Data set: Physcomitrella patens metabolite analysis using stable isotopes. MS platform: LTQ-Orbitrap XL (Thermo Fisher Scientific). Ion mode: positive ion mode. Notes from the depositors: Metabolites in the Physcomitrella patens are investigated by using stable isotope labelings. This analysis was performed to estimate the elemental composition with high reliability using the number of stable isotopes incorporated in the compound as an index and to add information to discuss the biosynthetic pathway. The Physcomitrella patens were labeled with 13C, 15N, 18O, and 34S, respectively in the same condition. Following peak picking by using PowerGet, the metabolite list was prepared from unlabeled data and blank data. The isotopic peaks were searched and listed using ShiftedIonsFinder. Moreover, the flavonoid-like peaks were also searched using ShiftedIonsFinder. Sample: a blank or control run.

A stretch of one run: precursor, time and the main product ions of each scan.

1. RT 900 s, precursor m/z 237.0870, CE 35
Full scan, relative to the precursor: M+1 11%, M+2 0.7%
[219.912,100];[202.083,21];[192.106,8];[191.060,6];[220.986,4]
[164.094,3];[195.864,2];[174.184,2]

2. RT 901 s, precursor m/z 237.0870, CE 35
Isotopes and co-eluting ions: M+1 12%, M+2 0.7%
[219.929,100];[202.078,20];[192.116,8];[191.041,5];[221.062,3]
[174.178,2]

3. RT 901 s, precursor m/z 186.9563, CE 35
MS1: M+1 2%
[145.972,100];[115.033,28];[125.010,24];[143.011,24];[97.043,16]
[129.064,10];[163.855,9];[169.102,2]

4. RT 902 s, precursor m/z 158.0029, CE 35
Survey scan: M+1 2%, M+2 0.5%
[117.028,100];[107.108,30]

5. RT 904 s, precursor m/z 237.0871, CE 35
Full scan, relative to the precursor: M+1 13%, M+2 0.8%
[220.073,100];[202.145,27];[192.206,10];[191.033,8];[221.017,5]
[164.116,4];[174.166,3];[195.976,3]

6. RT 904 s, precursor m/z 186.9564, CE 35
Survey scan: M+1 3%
[145.967,100];[115.004,29];[125.031,24];[142.906,24];[97.059,16]
[164.024,10];[129.011,8];[136.076,2];[88.093,2]

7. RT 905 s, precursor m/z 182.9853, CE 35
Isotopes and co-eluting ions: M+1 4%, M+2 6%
[142.009,100];[139.106,6];[165.111,3]

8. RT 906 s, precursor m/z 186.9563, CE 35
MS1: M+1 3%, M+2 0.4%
[145.991,100];[115.095,31];[142.929,24];[125.046,23];[97.045,15]
[163.999,9];[129.040,8];[169.168,2]

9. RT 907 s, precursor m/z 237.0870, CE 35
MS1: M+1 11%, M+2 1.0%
[219.885,100];[202.108,20];[221.017,10];[192.144,8];[191.089,6]
[196.093,4];[164.007,4];[174.161,3]

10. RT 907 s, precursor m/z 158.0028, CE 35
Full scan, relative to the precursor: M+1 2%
[117.009,100];[107.047,30]

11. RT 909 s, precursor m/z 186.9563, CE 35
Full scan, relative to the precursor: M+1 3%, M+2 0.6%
[145.960,100];[114.999,30];[124.974,22];[143.062,21];[97.031,17]
[129.035,9];[164.026,9];[142.174,2]

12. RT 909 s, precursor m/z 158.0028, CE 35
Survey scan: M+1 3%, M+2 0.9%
[117.044,100];[107.037,30]
